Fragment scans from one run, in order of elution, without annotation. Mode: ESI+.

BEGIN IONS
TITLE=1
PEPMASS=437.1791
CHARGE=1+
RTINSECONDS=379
299.127 7
313.143 7
317.138 7
327.122 7
341.137 7
345.133 7
359.148 11
377.156 7
405.154 7
437.182 100
END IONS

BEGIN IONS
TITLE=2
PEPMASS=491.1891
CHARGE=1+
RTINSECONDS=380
353.139 3
371.149 3
381.169 2
413.154 2
431.169 3
447.204 4
459.162 4
473.169 4
473.231 3
491.189 100
END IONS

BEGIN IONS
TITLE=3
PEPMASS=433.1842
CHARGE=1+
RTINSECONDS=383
295.133 6
313.144 7
327.160 7
341.139 6
355.155 10
369.171 6
373.166 8
401.163 6
415.172 9
433.188 100
END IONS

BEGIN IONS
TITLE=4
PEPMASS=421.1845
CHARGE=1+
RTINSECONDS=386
301.143 9
315.159 10
325.144 10
329.139 9
343.154 15
361.127 9
361.162 11
389.157 11
403.172 13
421.190 100
END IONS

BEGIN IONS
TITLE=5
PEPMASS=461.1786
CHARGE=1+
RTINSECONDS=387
341.139 3
355.154 3
369.134 3
369.171 4
383.148 4
401.158 3
429.149 4
443.160 4
443.216 4
461.176 100
END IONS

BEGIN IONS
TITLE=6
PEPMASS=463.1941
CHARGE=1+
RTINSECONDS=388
297.115 58
311.127 65
325.143 59
357.170 66
367.153 62
385.165 77
403.175 76
431.121 59
431.172 74
445.185 100
END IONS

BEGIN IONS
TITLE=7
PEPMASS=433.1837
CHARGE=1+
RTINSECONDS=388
309.147 6
313.143 6
327.159 8
341.138 6
355.154 9
373.165 8
387.180 6
401.160 7
415.173 7
433.188 100
END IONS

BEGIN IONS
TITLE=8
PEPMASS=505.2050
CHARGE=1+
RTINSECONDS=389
109.064 52
371.148 53
381.170 51
385.165 48
427.171 62
445.188 71
461.168 100
461.221 56
473.183 83
487.190 93
END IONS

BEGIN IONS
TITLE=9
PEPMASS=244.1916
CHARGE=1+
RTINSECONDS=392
61.007 60
220.031 76
226.180 68
229.100 100
END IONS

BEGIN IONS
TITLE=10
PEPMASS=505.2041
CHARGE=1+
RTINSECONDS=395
189.090 53
367.150 79
381.170 64
385.166 60
395.184 52
443.205 66
459.204 56
461.222 77
473.185 99
487.192 100
END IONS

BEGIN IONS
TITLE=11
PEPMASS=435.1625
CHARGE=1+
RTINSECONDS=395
325.144 4
329.138 5
343.151 5
357.171 7
375.141 6
375.181 4
403.131 4
403.180 4
417.193 5
435.156 100
END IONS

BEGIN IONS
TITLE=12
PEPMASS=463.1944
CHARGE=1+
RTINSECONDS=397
325.141 72
343.153 64
357.169 78
367.152 65
371.149 84
385.164 88
403.178 76
419.160 84
431.170 97
445.183 100
END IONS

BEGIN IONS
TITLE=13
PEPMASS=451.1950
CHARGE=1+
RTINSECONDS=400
285.147 58
299.127 63
313.143 83
327.159 63
341.139 73
355.154 86
359.149 100
373.165 98
419.170 74
433.186 72
END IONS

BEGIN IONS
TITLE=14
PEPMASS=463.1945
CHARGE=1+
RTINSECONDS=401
325.143 4
343.154 5
353.137 3
371.148 3
385.165 5
403.176 4
419.210 4
431.172 5
445.182 5
463.201 100
END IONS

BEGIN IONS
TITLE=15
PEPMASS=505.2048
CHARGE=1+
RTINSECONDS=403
325.144 2
367.154 3
395.188 2
443.204 3
445.189 4
461.178 2
461.225 4
473.187 5
487.188 5
505.210 100
END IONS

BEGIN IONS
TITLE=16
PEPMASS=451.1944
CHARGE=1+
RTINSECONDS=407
299.128 74
313.144 97
327.161 72
341.139 83
345.172 72
355.154 78
359.151 97
373.167 96
391.178 95
419.171 100
END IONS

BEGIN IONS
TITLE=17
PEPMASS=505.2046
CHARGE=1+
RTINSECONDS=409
245.118 2
353.140 3
385.166 2
409.165 2
455.179 2
461.175 2
461.224 3
473.182 5
487.188 6
505.209 100
END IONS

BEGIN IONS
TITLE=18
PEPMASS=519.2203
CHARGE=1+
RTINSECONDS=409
203.106 3
327.157 3
367.155 3
441.190 4
475.182 5
475.238 3
487.161 4
487.211 5
501.216 6
519.217 100
END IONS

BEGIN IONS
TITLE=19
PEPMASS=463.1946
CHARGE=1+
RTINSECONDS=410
325.143 4
339.159 3
357.170 3
371.146 4
385.166 5
403.178 4
419.211 3
431.170 5
445.184 5
463.199 100
END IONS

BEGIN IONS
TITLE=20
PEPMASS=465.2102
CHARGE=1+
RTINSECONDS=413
309.149 6
345.135 7
355.155 6
369.169 5
373.164 6
387.183 6
421.178 8
433.139 8
433.194 7
465.213 100
END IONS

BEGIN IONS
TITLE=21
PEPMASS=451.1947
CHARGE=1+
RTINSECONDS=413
313.144 7
327.159 5
331.154 6
341.139 6
345.169 6
355.153 5
373.165 8
419.170 7
433.185 6
451.201 100
END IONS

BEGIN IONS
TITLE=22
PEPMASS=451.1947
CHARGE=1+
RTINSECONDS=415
295.131 6
313.142 6
331.153 6
341.137 8
359.149 6
373.163 7
391.177 6
419.170 9
433.183 6
451.201 100
END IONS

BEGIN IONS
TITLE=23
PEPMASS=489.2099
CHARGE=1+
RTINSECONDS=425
309.150 52
337.143 56
351.160 56
365.171 67
369.170 61
397.163 54
411.178 68
429.193 62
457.189 56
471.197 100
END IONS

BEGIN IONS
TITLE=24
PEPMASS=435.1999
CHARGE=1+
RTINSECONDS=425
297.147 64
315.157 60
325.142 63
329.174 60
339.157 69
343.153 75
357.168 100
375.179 63
403.130 61
417.189 90
END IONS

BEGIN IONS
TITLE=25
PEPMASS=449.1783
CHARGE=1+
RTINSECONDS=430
329.139 4
339.160 4
343.155 3
357.133 4
357.171 3
371.184 5
389.197 3
405.187 3
417.147 4
449.173 100
END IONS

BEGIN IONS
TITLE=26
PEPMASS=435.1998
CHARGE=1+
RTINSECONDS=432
297.147 71
325.142 78
343.153 67
357.169 100
375.138 65
375.182 75
391.170 62
403.129 65
403.176 82
417.190 78
END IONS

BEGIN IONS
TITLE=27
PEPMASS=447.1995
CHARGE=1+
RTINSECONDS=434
309.149 72
323.164 60
327.160 64
341.176 75
355.154 59
355.185 60
369.172 100
387.180 90
415.175 90
429.187 86
END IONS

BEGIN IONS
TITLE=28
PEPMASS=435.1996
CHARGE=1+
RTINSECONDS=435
297.148 72
315.159 57
325.144 59
339.159 68
343.155 77
357.170 100
375.182 65
385.163 58
403.175 92
417.188 69
END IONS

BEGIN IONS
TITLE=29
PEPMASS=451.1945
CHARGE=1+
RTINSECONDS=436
313.144 6
317.139 5
331.156 5
341.139 5
359.150 6
373.165 5
391.177 6
419.169 6
433.182 5
451.199 100
END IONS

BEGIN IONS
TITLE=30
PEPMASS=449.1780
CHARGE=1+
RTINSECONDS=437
311.128 4
311.164 4
325.145 4
339.161 4
357.134 4
371.147 4
371.186 5
417.146 6
417.200 4
449.173 100
END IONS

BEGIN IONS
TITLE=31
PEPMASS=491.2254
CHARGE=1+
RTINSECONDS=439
297.148 6
353.139 5
353.177 6
381.168 6
399.180 5
413.198 6
447.194 10
459.154 9
473.222 9
491.233 100
END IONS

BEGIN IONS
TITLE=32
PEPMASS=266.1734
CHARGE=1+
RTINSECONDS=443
234.111 1
238.094 1
238.129 1
251.101 1
266.172 100
END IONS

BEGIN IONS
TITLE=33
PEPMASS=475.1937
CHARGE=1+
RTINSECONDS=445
295.132 2
309.146 2
337.177 3
355.154 2
397.161 3
415.171 3
443.160 4
457.171 3
457.228 3
475.190 100
END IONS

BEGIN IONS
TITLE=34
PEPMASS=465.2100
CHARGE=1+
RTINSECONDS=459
309.148 58
313.141 63
327.156 85
345.169 60
355.153 100
369.168 58
373.161 73
387.178 66
433.192 74
447.205 78
END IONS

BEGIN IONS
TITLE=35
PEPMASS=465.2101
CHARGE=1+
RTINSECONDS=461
299.126 80
313.145 85
327.158 79
355.154 85
369.167 66
373.164 79
387.180 94
405.195 70
433.189 100
447.200 71
END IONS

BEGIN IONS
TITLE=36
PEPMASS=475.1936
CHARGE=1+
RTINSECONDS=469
337.180 70
369.209 64
379.192 68
397.202 66
401.198 63
415.179 72
431.201 100
443.161 92
443.212 66
457.226 88
END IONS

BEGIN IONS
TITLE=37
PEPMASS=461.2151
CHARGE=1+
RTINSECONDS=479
230.247 76
231.250 100
232.254 30
323.162 5
351.159 5
355.154 5
383.184 5
401.199 5
429.191 5
443.203 6
END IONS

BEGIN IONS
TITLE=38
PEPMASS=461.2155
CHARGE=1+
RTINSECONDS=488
323.165 63
341.172 69
355.189 55
369.174 57
369.203 63
383.181 53
401.195 76
417.191 53
429.187 100
443.200 68
END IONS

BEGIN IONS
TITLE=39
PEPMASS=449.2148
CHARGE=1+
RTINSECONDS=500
269.153 20
311.165 23
329.176 23
339.160 28
343.191 20
353.172 24
357.167 32
371.183 25
389.198 22
417.189 100
END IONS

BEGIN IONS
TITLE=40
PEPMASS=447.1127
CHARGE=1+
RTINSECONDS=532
432.088 1
447.113 100
END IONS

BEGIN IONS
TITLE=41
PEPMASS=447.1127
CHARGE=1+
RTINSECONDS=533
355.190 1
373.203 1
387.216 1
411.179 1
415.213 1
432.090 1
447.113 100
END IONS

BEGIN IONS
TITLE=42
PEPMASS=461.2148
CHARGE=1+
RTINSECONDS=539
351.197 2
355.191 3
369.169 3
383.223 4
401.199 3
401.235 2
417.229 2
429.182 5
443.246 2
461.210 100
END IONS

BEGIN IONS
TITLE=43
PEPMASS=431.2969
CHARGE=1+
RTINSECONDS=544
311.164 2
311.200 2
339.196 3
353.207 3
371.184 3
371.224 3
381.209 2
399.175 3
399.216 3
431.294 100
END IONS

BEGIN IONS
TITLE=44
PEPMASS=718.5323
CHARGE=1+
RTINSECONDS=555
103.856 6
224.221 5
288.274 6
475.350 47
517.572 5
653.322 6
678.048 5
685.750 5
688.953 5
718.529 100
END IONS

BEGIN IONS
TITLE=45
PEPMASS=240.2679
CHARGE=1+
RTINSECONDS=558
58.065 4
240.268 100
END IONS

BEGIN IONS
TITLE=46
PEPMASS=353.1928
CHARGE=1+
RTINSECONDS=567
211.111 8
219.101 5
271.206 5
279.137 5
279.174 4
293.152 7
297.093 7
321.148 4
335.200 6
353.193 100
END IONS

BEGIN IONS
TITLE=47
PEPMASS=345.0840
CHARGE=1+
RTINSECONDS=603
125.875 2
251.141 2
264.149 2
285.145 1
285.184 3
313.178 3
313.214 3
327.159 2
327.197 2
345.085 100
END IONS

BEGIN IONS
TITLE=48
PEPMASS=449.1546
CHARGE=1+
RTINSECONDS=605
133.064 85
383.096 13
385.118 2
401.108 3
403.122 23
406.113 3
408.127 3
421.132 100
426.137 32
444.148 28
END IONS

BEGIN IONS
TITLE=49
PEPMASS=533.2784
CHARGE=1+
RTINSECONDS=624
88.021 1
127.034 1
195.189 1
206.052 1
277.091 1
357.147 2
418.916 1
533.277 100
END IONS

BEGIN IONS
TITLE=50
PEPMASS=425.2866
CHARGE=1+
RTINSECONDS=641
253.121 39
285.146 29
297.186 25
327.194 100
337.181 27
341.211 26
365.196 19
369.206 63
382.946 17
409.971 19
END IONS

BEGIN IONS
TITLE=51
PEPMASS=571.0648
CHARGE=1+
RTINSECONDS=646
321.162 38
322.134 25
335.178 55
350.201 78
353.152 25
409.215 63
433.078 97
435.076 100
489.140 29
491.138 29
END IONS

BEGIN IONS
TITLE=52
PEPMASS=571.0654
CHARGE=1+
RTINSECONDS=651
237.090 44
321.163 37
335.178 59
350.202 80
353.152 28
409.215 57
433.078 94
435.076 100
489.141 29
491.139 29
END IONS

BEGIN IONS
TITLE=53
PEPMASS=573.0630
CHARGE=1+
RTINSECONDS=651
198.993 25
237.091 15
275.024 16
321.163 20
335.178 26
350.201 40
409.215 31
435.076 100
463.143 24
491.138 33
END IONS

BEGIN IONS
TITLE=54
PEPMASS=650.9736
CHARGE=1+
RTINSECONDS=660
334.171 21
349.193 27
415.086 28
430.109 33
433.061 29
489.122 36
512.986 100
514.985 53
541.053 23
569.048 23
END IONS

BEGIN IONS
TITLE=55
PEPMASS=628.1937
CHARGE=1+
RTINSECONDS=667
65.021 59
72.092 59
89.059 100
120.861 59
129.837 54
137.015 55
139.883 61
174.112 55
590.373 61
END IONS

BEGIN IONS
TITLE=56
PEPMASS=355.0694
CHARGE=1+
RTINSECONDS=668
73.047 6
91.057 100
114.073 32
155.039 5
268.977 31
285.008 71
286.987 28
303.019 51
304.999 6
340.205 6
END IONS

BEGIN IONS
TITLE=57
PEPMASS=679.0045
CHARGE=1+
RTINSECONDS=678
196.995 36
198.993 64
372.089 37
443.116 42
458.139 35
461.092 40
517.154 57
541.016 100
543.015 41
569.083 31
END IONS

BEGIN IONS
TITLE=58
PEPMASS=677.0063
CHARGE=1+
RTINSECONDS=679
196.995 100
198.993 53
343.031 44
370.092 65
456.142 46
459.093 64
515.156 84
517.154 47
539.018 52
541.017 98
END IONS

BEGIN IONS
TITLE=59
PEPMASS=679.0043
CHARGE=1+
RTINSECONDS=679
196.995 46
198.993 95
345.030 40
372.089 50
461.091 68
515.154 43
517.153 80
541.017 100
543.016 54
569.086 45
END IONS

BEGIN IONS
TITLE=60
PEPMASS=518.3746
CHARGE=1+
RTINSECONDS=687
89.001 4
182.840 3
190.026 3
219.182 3
304.361 3
361.191 100
384.419 3
417.253 81
457.766 3
473.317 24
END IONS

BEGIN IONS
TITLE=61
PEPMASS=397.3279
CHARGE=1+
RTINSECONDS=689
81.872 2
161.120 2
202.869 2
241.209 2
296.202 2
316.284 3
361.975 2
379.312 46
384.000 4
397.328 100
END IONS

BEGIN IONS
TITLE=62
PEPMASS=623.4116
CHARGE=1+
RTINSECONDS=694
65.947 5
153.052 7
199.095 12
304.862 7
313.164 8
367.172 40
439.345 16
447.308 29
493.349 58
623.410 100
END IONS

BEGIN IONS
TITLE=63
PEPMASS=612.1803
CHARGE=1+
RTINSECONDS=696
91.057 44
167.055 30
239.094 57
241.091 26
299.061 40
301.058 33
355.069 61
356.069 39
357.067 100
375.077 23
END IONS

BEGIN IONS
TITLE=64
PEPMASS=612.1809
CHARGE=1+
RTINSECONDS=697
91.057 44
167.055 30
239.094 59
241.091 26
299.061 38
301.058 36
355.069 63
356.069 38
357.067 100
375.078 21
END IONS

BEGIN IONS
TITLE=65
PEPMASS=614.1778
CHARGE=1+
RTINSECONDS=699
91.057 47
167.055 27
239.094 37
240.094 22
241.091 46
301.058 49
356.070 26
357.066 100
358.066 40
359.064 62
END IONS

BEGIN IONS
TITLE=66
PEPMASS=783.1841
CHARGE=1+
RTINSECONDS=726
54.062 1
86.908 2
87.019 4
90.050 1
140.063 1
189.785 1
236.797 1
246.765 1
380.161 1
783.183 100
END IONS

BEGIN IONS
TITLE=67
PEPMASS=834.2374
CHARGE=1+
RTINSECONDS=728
91.057 31
167.055 61
239.094 87
299.061 100
300.061 35
301.058 43
355.068 70
356.069 33
357.067 50
359.027 41
END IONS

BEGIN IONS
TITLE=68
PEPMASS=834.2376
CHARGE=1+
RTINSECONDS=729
91.057 30
167.055 62
239.094 86
299.061 100
300.061 33
301.058 43
355.069 84
356.069 44
357.067 57
359.027 42
END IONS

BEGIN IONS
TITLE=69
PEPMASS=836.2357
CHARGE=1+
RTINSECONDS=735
167.055 85
239.094 90
240.095 49
241.091 69
299.061 82
300.061 57
301.058 100
356.068 51
357.067 96
361.026 63
END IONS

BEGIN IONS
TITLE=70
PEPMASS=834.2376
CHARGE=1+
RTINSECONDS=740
167.055 58
225.042 30
239.094 86
299.061 100
300.061 38
301.058 40
355.069 83
356.070 42
357.067 56
359.027 45
END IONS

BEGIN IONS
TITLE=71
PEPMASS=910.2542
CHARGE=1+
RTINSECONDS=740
167.055 66
239.094 75
241.091 51
299.060 53
300.061 45
301.058 53
357.067 52
359.028 67
360.027 47
361.025 100
END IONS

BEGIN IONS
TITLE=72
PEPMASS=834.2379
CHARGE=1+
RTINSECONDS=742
167.055 58
239.094 89
299.061 100
300.061 37
301.058 45
355.069 84
356.069 42
357.067 57
359.027 47
361.025 29
END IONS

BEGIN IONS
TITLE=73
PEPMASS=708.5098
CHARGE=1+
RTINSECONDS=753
55.029 4
227.199 1
439.201 8
495.264 95
544.430 10
546.445 3
551.326 100
607.388 35
663.453 4
END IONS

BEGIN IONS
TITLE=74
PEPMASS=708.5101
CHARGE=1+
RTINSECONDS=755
55.030 5
81.086 1
439.203 6
495.264 94
544.431 9
546.449 3
551.327 100
553.331 1
607.388 33
663.452 6
END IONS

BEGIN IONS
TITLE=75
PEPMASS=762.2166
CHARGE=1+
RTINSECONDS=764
91.057 32
167.055 66
239.094 31
241.091 32
299.061 73
300.061 42
301.058 100
302.058 28
360.027 31
361.025 66
END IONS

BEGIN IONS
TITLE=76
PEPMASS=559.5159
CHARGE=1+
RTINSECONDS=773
385.175 1
559.515 100
END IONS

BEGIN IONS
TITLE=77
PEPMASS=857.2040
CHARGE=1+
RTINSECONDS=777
95.132 3
127.158 2
197.834 1
219.173 1
221.079 1
236.885 2
617.205 2
719.243 2
737.025 1
857.202 100
END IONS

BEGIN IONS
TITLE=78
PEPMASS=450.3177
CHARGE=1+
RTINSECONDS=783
50.035 4
358.307 21
360.322 98
376.314 2
404.312 9
450.318 100
END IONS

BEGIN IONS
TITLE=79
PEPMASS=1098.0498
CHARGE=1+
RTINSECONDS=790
94.122 7
142.966 7
145.031 7
559.514 54
560.519 100
561.521 49
593.074 10
708.499 7
1006.083 7
1093.077 7
END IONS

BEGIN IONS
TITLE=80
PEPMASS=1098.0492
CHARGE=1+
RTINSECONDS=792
209.998 7
406.737 7
425.978 7
482.349 7
559.511 42
560.518 100
561.520 57
579.701 7
913.004 7
916.863 7
END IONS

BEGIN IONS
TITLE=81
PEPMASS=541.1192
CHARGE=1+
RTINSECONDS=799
53.964 4
78.912 4
125.877 4
133.001 4
256.263 8
311.294 6
337.140 5
393.782 4
506.775 4
541.119 100
END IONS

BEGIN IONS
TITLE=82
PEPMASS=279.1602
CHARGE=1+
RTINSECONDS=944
149.023 100
167.033 32
191.070 32
191.106 30
201.091 38
215.105 34
219.101 42
233.115 67
261.112 43
279.161 87
END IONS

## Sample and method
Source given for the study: environmental samples
MS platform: Q Exactive
Study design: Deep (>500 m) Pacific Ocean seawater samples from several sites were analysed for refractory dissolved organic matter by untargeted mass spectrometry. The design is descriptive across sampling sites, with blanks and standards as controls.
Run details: material: deep seawater dissolved organic matter; setting: Eastern Tropical North Pacific, deep water (>500 m)
Dataset: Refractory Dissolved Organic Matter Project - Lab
